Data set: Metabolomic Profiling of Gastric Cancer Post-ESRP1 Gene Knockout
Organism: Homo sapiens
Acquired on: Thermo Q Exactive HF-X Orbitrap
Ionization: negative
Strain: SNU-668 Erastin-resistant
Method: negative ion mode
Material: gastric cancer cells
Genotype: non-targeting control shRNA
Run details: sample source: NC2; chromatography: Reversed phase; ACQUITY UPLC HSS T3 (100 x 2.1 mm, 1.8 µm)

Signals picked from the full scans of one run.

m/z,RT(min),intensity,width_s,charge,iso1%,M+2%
576.029,0.84,4.0e5,7,-,-,-
114.933,0.84,3.3e5,16,-,-,-
562.035,0.84,2.9e5,4,-,-,-
89.007,0.85,2.1e6,6,-,-,-
252.945,0.86,7.1e5,8,-,-,-
247.045,0.86,6.5e5,9,-,-,-
174.001,0.86,2.9e5,8,-,-,-
302.899,0.87,6.5e5,9,-,-,-
96.972,0.87,3.1e5,10,-,-,-
132.029,0.88,3.1e6,3,-,-,-
312.948,0.88,6.7e5,9,-,-,-
247.994,0.88,3.8e5,7,-,-,-
187.990,0.88,3.8e5,5,-,-,-
292.072,0.88,3.7e5,10,-,-,-
372.104,0.88,3.4e5,5,-,-,-
328.922,0.88,3.1e5,7,-,-,-
164.011,0.88,2.9e5,8,-,-,-
92.024,0.88,3.5e6,9,1,6,-
136.027,0.88,1.8e6,7,-,-,-
286.925,0.88,1.5e6,9,-,-,-
194.986,0.88,7.4e5,6,-,-,-
304.896,0.88,7.0e5,8,-,-,-
208.963,0.88,6.7e5,5,-,-,-
266.922,0.88,6.2e5,6,-,-,-
254.990,0.88,5.5e5,5,-,-,-
233.008,0.88,5.4e5,8,-,-,-
305.003,0.88,3.4e5,9,-,-,-
181.036,0.88,3.3e5,4,-,-,-
244.130,0.88,3.0e5,13,-,-,-
128.891,0.88,2.9e5,10,-,-,-
192.989,0.89,2.4e6,6,-,-,-
288.922,0.89,1.6e6,9,-,-,-
185.993,0.89,1.1e6,7,-,-,-
250.948,0.89,1.1e6,8,-,-,-
203.018,0.89,8.0e5,5,-,-,-
290.919,0.89,5.3e5,8,-,-,-
268.919,0.89,4.4e5,8,-,-,-
189.988,0.89,3.8e5,24,-,-,-
272.842,0.89,3.7e5,23,-,-,-
302.101,0.89,3.7e5,15,-,-,-
112.984,0.90,3.3e6,7,-,-,-
108.901,0.90,3.1e6,3,-,-,-
288.120,0.90,4.9e5,7,-,-,-
160.061,0.91,6.2e5,8,-,-,-
108.901,0.94,3.3e6,2,-,-,-
334.097,0.94,3.8e5,5,-,-,-
377.033,0.94,3.7e5,5,-,-,-
108.901,0.95,3.1e6,4,-,-,-
333.093,0.95,2.6e6,8,-,-,-
164.956,0.95,1.8e6,16,-,-,-
172.961,0.95,3.7e5,6,-,-,-
248.054,0.96,6.9e5,13,-,-,-
219.013,0.96,4.0e5,7,-,-,-
188.056,0.96,3.7e5,9,-,-,-
130.050,0.97,3.5e6,4,-,-,-
115.003,0.97,2.9e6,9,1,6,-
132.945,0.97,2.5e6,4,-,-,-
152.022,0.97,1.4e6,8,-,-,-
89.027,0.97,5.7e5,3,-,-,-
111.019,0.98,3.0e6,2,-,-,-
270.985,0.98,6.7e5,7,-,-,-
210.981,0.98,5.8e5,9,-,-,-
196.959,0.98,3.5e5,8,-,-,-
346.774,0.98,2.9e5,29,-,-,-
108.019,0.99,1.5e6,8,-,-,-
132.029,0.99,3.0e6,5,-,-,-
249.003,0.99,7.4e5,9,-,-,-
134.894,1.00,2.4e6,1,-,-,-
128.034,1.00,2.2e6,31,-,-,-
174.977,1.00,1.4e6,11,-,-,-
350.816,1.00,3.1e5,8,-,-,-
190.951,1.00,2.8e5,12,-,-,-
110.024,1.01,2.3e6,8,-,-,-
73.028,1.01,1.0e6,11,-,-,-
236.978,1.01,7.1e5,9,-,-,-
188.999,1.01,4.0e5,7,-,-,-
99.008,1.01,5.2e5,12,-,-,-
314.905,1.01,3.5e5,10,-,-,-
311.049,1.01,3.4e5,9,-,-,-
346.991,1.01,3.0e5,11,-,-,-
289.067,1.02,2.8e6,10,1,14,-
361.088,1.02,6.3e5,9,-,-,-
301.020,1.02,3.3e5,10,-,-,-
176.974,1.03,5.0e5,11,-,-,-
152.034,1.03,4.8e5,13,-,-,-
214.996,1.03,3.1e5,8,-,-,-
154.915,1.03,3.1e5,12,-,-,-
124.039,1.03,3.0e5,12,-,-,-
118.022,1.03,1.2e6,11,-,-,-
306.058,1.03,8.8e5,6,-,-,-
200.056,1.03,5.8e5,8,-,-,-
140.034,1.03,4.5e5,7,-,-,-
352.861,1.03,2.9e5,13,-,-,-
110.024,1.04,2.9e6,4,1,9,-
116.996,1.04,3.5e5,7,-,-,-
360.141,1.04,3.3e5,4,-,-,-
313.955,1.05,3.6e5,8,-,-,-
415.976,1.05,3.4e5,6,-,-,-
205.839,1.05,4.3e5,8,-,-,-
196.061,1.05,3.6e5,5,-,-,-
